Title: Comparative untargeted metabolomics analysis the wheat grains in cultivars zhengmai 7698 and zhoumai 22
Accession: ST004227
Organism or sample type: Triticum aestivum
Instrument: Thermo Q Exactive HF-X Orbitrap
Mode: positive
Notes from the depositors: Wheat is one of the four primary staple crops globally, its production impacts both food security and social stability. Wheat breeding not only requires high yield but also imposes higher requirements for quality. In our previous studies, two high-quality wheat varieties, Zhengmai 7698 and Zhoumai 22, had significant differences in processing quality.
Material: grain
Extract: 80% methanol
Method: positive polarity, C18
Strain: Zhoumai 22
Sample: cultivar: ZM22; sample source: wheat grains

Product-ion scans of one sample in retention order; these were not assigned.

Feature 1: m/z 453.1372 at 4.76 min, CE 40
Peak m/z: 77.8951 85.0285 98.9755 219.0175 236.0438 261.0294 264.7313 300.9385 300.9730 333.0843 453.1352
intensity: 3 3 5 7 5 4 3 3 6 20 100

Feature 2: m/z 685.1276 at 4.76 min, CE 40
Peak m/z: 190.9637 215.9363 238.9856 280.9962 299.0047 300.9648 321.0490 345.9979 361.0204 387.2159 506.9243 523.0752
intensity: 13 35 58 35 16 100 15 54 33 15 16 77

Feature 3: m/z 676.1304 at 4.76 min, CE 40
Peak m/z: 109.0407 271.9993 300.9779 352.0189 374.0308 626.5886
intensity: 29 59 78 38 100 35

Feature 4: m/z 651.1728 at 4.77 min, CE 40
Peak m/z: 113.0208 175.8915 185.0421 201.0377 202.0413 247.0501 259.0788 300.9490 329.0844 330.0863 347.0952 348.0984 349.1024 363.0896 364.0898 365.1020 366.1075 367.1107 389.8682 409.1234 421.1339 423.1382 439.1313 488.1474 489.1470 495.1591 510.1466 511.1552
intensity: 20 15 36 69 22 16 16 71 15 21 77 50 82 25 18 100 45 84 17 30 25 32 17 17 52 46 25 90

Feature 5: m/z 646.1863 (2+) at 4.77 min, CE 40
Peak m/z: 97.0289 98.9758 109.0286 127.0393 141.0549 145.0497 158.9963 182.0336 191.0390 212.0440 219.0176 236.0442 242.0547 252.0574 263.0603 279.0397 300.9742 333.0836 333.5851 646.1848 665.1548
intensity: 8 5 7 6 4 9 7 7 5 5 8 22 12 13 5 6 5 100 21 27 6

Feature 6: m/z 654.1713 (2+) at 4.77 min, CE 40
Peak m/z: 97.0288 106.7335 127.0392 139.1017 140.0467 145.0497 188.8864 216.9787 234.9900 277.0003 300.9646 519.0733 521.0853 681.1321 710.7446 710.8720 751.0161 971.3286
intensity: 26 11 23 12 47 42 11 12 37 50 100 18 15 34 27 21 12 12

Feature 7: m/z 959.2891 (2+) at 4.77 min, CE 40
Peak m/z: 157.2662 213.4958 213.5165 236.0446 300.9364 300.9697 333.0822 455.0077 475.9258 646.1805 646.6810 908.6114 1475.2852 1790.9125
intensity: 5 7 100 6 6 25 11 5 5 19 10 6 5 6

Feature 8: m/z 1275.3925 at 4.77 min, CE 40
Peak m/z: 200.7631 300.9664 463.0776 649.1965 709.5241 821.7973 1015.3954
intensity: 15 100 14 39 48 14 18

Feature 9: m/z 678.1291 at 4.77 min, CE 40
Peak m/z: 93.0207 209.9820 217.1534 232.9961 262.8302 300.9527 347.0972 354.0238 376.0305 376.8902
intensity: 14 22 16 38 15 100 17 65 19 18

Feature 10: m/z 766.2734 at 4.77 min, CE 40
Peak m/z: 140.0685 233.9753 300.9466 301.0080 467.3123 554.6237
intensity: 100 8 22 10 8 9

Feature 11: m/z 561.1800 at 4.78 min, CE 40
Peak m/z: 148.9092 219.8351 219.8613 300.9518 336.8151 399.1252 442.3059 510.4097 543.1691 561.1795
intensity: 2 8 5 4 2 4 3 2 8 100

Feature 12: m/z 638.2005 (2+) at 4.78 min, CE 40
Peak m/z: 92.0640 97.0284 106.4120 109.0285 111.3067 113.8869 127.0393 143.0186 145.0495 169.0338 215.3047 215.3298 228.0554 234.0666 244.0682 245.0504 286.7458 295.6133 300.9604 305.0695 325.0944 351.5002 409.3717 509.1418 545.0238 649.1838 650.1783 779.6218
intensity: 10 30 11 21 9 10 21 10 26 16 21 100 14 14 13 36 10 11 34 14 42 10 10 12 12 39 12 11

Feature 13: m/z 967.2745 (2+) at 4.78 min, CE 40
Peak m/z: 216.0727 216.0978 223.1971 282.1095 300.9747 327.9575 395.6906 1290.1357 1330.2927 1399.2773
intensity: 100 29 13 16 23 14 16 16 16 17

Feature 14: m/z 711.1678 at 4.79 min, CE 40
Peak m/z: 64.8945 71.9017 98.9758 132.9582 158.9746 158.9963 162.9709 201.0076 219.0184 234.9905 237.0289 261.0284 276.9999 279.0385 300.9657 301.0020 302.3168 321.0536 379.0324 387.0336 525.1107 549.0865 665.1575 709.4662
intensity: 14 17 38 16 19 26 16 36 88 56 25 43 43 60 100 18 13 13 17 27 37 19 70 38

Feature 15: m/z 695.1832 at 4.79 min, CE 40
Peak m/z: 52.9947 98.9752 142.1446 219.0170 245.0505 279.0385 300.9601 356.0731 356.1227 662.2153 695.1768
intensity: 5 7 6 7 7 10 24 7 6 6 100

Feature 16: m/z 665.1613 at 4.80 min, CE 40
Peak m/z: 56.9657 73.9041 73.9094 84.9598 98.9758 101.0330 110.9754 116.9862 124.9911 140.9863 143.0024 158.9968 170.9967 177.0076 201.0071 219.0177 220.0213 237.0272 261.0276 279.0385 300.9802 321.0507 525.1127 665.1677
intensity: 1 3 2 1 7 1 2 1 1 2 3 4 2 1 8 13 1 5 7 10 2 1 9 100

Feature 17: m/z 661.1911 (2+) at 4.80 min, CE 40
Peak m/z: 97.0286 98.9755 127.0389 139.0387 158.9967 170.9968 171.0659 179.0288 182.0334 201.0075 212.0438 219.0177 236.0442 237.0271 242.0554 251.0483 252.0581 261.0281 263.0596 267.0620 279.0381 300.9516 333.0830 333.5857 348.0887 348.5904 661.1942 665.1570
intensity: 9 11 6 8 10 8 8 7 14 6 7 16 10 10 20 7 7 8 8 16 11 19 61 6 100 18 39 12

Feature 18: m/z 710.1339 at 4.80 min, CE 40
Peak m/z: 156.0256 215.9605 216.9794 219.0173 226.9656 234.9902 241.9503 276.9992 300.9797 303.6729 386.0302 387.0301 592.7512
intensity: 11 100 14 17 10 31 10 16 19 11 83 10 10

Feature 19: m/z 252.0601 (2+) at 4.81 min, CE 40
Peak m/z: 56.9654 81.0339 84.9598 85.0285 90.0914 97.0288 98.9756 104.1070 109.0281 110.9752 127.0385 128.9853 136.0617 158.9966 164.0234 170.9965 173.0277 182.0335 191.0390 201.0069 219.0173 219.3463 236.0445 236.5481 237.0511 237.5537 237.9078 252.0566
intensity: 5 6 8 10 7 11 26 7 7 9 8 7 34 11 6 7 8 33 9 6 7 8 14 12 19 5 7 100

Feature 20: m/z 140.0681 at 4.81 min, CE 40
Peak m/z: 51.7556 51.8569 52.6613 60.4267 62.3614 70.5551 97.9890 107.5706 115.5384 121.9593
intensity: 40 42 48 46 100 40 52 46 51 50

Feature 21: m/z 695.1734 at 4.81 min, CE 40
Peak m/z: 86.9289 98.9756 158.9957 201.0079 219.0182 237.0290 245.0533 279.0388 300.9681 525.1143 695.1780
intensity: 4 10 6 8 15 5 6 10 29 8 100

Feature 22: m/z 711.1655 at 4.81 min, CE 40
Peak m/z: 62.9872 84.9125 98.9755 103.0746 158.9737 201.0067 214.9517 216.9790 219.0178 234.9904 237.0273 261.0292 277.0002 279.0390 296.0597 300.9580 356.0646 360.3168 379.0298 387.0347 535.7269 665.1553
intensity: 7 9 11 7 13 16 100 11 22 40 8 11 35 21 9 23 8 8 12 15 9 26

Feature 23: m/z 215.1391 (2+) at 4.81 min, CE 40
Peak m/z: 70.0658 72.0814 113.0349 116.0708 157.0261 168.9246 169.0609 215.1396
intensity: 16 54 65 100 7 4 18 19

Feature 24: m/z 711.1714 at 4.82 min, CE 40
Peak m/z: 59.9293 98.9765 158.9744 169.9860 198.9697 201.0072 216.9803 219.0178 226.9621 234.9894 237.0290 261.0297 277.0004 279.0387 300.9489 300.9851 337.0228 379.0348 387.0331 505.7215 525.1060 549.0883 665.1578
intensity: 18 27 42 19 17 38 29 37 19 100 25 21 68 52 42 24 22 26 33 20 22 25 43

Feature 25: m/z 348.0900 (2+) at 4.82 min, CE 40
Peak m/z: 69.0342 85.0290 97.0288 98.9757 110.9756 111.0445 136.0619 139.0390 158.9966 161.0285 170.9967 171.0654 177.0073 182.0336 191.0392 201.0069 212.0440 217.7542 219.0175 237.0279 242.0547 251.0496 254.0539 261.0282 263.0602 267.0623 279.0387 348.0886
intensity: 3 4 5 10 3 3 3 11 9 3 4 9 3 8 4 5 4 3 13 7 14 9 4 4 7 13 8 100

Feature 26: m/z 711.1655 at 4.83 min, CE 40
Peak m/z: 88.1105 132.9582 158.9741 201.0074 219.0189 234.9912 261.0279 277.0017 279.0386 300.9611 302.1479 379.0357 387.0336 549.0925 665.1571 668.2989
intensity: 18 23 39 20 52 100 32 67 48 87 22 26 46 58 41 24

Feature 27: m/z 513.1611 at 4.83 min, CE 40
Peak m/z: 57.0157 123.1481 139.0387 140.0428 171.0659 172.0686 300.9712 351.1080 513.1606
intensity: 3 2 4 2 6 2 5 5 100

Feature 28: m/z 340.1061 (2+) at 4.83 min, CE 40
Peak m/z: 69.0341 70.0656 81.0341 85.0291 97.0286 98.1454 109.0286 110.0716 127.0390 139.0388 140.0472 145.0492 155.0189 171.0646 205.0462 215.3123 215.3505 221.5355 221.5572 234.0666 234.9896 245.0506 252.0602 259.0729 259.5456 263.0604 277.0009 554.6457
intensity: 34 34 31 100 48 20 23 23 53 98 45 29 24 96 43 28 84 40 43 83 31 55 23 77 26 26 40 23

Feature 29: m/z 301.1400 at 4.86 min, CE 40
Peak m/z: 125.0687
intensity: 100

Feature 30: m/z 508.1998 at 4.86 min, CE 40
Peak m/z: 52.0051 62.9303 86.0850 184.0608 215.9351 300.9483 300.9816 347.0947 361.1100 378.1387 463.1665 508.2008
intensity: 2 2 2 2 20 3 2 3 5 8 2 100

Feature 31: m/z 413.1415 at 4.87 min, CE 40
Peak m/z: 70.0659 98.9760 109.0287 110.9757 158.9960 171.0648 219.0192 237.0281 242.0547 277.8922 281.0164 300.9424 300.9776 301.1430 333.0845 367.0733 413.1414
intensity: 2 3 2 1 2 2 4 4 2 1 1 3 3 2 5 1 100

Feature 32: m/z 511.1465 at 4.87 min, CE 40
Peak m/z: 215.9677 300.9558 333.0892 447.1481 493.1327 511.1436
intensity: 2 4 2 3 5 100

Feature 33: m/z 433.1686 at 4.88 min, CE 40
Peak m/z: 67.9079 70.0657 71.9451 76.0217 80.9873 84.0451 85.0288 86.0973 97.0666 106.0286 109.0286 110.0602 120.8414 124.0394 127.0388 145.0482 152.0706 260.2963 268.0817 271.1126 286.0836 300.9456 353.0737 401.1426 433.1684
intensity: 1 2 1 2 1 1 3 1 1 2 1 2 1 3 2 1 1 1 3 1 1 2 1 2 100

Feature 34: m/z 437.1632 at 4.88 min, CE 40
Peak m/z: 70.0655 191.0697 192.0744 193.0764 275.1097 300.9536 437.1618
intensity: 1 1 1 1 3 1 100

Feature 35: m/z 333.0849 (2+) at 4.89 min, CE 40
Peak m/z: 69.0342 85.0290 97.0288 98.9758 109.0289 139.0843 158.9964 161.0281 164.0232 171.0633 173.0285 182.0339 191.0392 201.0067 212.0444 215.7605 219.0178 234.9896 236.0442 236.5465 242.0548 252.0573 254.0551 261.0285 263.0601 279.0387 287.1100 333.0823
intensity: 6 9 9 10 6 7 8 5 7 9 7 11 6 4 5 6 11 10 22 5 17 17 7 5 11 5 7 100

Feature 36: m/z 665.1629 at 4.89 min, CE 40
Peak m/z: 73.9086 98.9757 158.9965 201.0085 215.2711 219.0181 237.0283 261.0291 279.0366 300.9571 368.3368 525.1122 665.1678
intensity: 3 7 4 3 25 7 6 4 8 9 3 7 100

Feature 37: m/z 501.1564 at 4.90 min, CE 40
Peak m/z: 70.0662 82.0592 85.0287 85.9432 145.0287 177.0546 204.0191 213.7701 213.8064 259.1039 300.9525 300.9869 317.1302 339.1073 501.1599
intensity: 4 3 5 3 9 32 3 6 3 6 4 4 5 5 100

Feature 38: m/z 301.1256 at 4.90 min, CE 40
Peak m/z: 217.3954 301.1253
intensity: 2 100

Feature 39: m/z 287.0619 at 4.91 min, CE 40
Peak m/z: 87.9774 124.0394 125.0431 214.1050 214.1315 222.0740 287.0606
intensity: 100 8 7 9 5 5 88

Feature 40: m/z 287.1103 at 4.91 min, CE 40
Peak m/z: 70.0656 87.9774 124.0394 125.0427 175.0385 203.0339 219.8512 222.0735 287.1090
intensity: 3 73 7 6 3 5 4 5 100

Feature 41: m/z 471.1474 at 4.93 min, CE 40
Peak m/z: 70.0657 85.0289 97.0292 125.0999 127.0498 140.0681 300.9593 333.0849 351.3354 385.3500 471.1466
intensity: 4 1 1 1 1 2 2 1 1 1 100

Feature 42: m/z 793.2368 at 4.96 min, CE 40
Peak m/z: 108.9531 120.0807 162.1375 214.9143 214.9404 300.9453 300.9852 347.0967 510.0129 731.2177 793.2369
intensity: 8 14 9 31 88 18 18 10 9 10 100

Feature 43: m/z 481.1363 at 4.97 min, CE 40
Peak m/z: 70.0659 73.9551 170.9118 170.9975 185.0429 219.0190 237.0316 249.1429 273.7048 279.0396 283.0781 300.9699 345.0805 347.0946 349.1628 417.1379 463.2404 481.1342
intensity: 3 1 2 2 2 2 2 2 2 2 2 10 5 2 6 3 16 100

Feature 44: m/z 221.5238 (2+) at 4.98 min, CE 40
Peak m/z: 58.0658 74.0606 90.0555 104.1072 130.0652 132.0442 148.0759 157.0763 158.0600 160.0756 175.0867 176.0707 176.0898 204.0656
intensity: 100 6 7 7 13 10 6 8 26 7 60 7 7 14

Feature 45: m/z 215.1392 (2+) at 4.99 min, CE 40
Peak m/z: 70.0657 72.0814 116.0708 215.1409
intensity: 15 53 100 16

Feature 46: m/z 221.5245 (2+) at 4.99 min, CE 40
Peak m/z: 58.0659 90.0553 104.1070 130.0653 132.0445 148.0758 157.0758 158.0601 160.0756 175.0868 176.0708 176.0900 203.1116 204.0655 216.3293
intensity: 100 8 6 21 15 10 12 41 7 88 6 11 5 17 9

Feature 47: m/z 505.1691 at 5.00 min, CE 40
Peak m/z: 70.0653 85.0283 97.8918 98.9749 175.0357 181.0485 300.9811 505.1620
intensity: 4 2 2 2 5 3 3 100

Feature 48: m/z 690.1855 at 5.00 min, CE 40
Peak m/z: 77.9544 140.9103 185.0407 197.1586 214.2152 214.2399 300.9523 301.0570 347.0947 363.0894 365.1045 422.4568 509.1479 527.1549 690.1832
intensity: 7 10 9 8 100 23 27 8 15 12 24 8 32 12 95

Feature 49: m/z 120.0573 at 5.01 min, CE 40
Peak m/z: 50.2425 53.0989 62.4174 64.1537 65.7668 103.0545
intensity: 24 26 51 25 23 100

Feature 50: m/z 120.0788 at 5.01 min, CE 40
Peak m/z: 63.7080 67.8249 70.0525 70.7548 83.6375 103.0545 120.0809
intensity: 9 9 9 9 9 41 100

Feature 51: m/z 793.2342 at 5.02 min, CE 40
Peak m/z: 159.8279 216.2305 216.2575 268.3206 290.8564 300.9545 320.6982 347.0956 363.0898 365.1056 437.5180 793.2346
intensity: 7 27 41 8 7 13 8 10 8 9 7 100
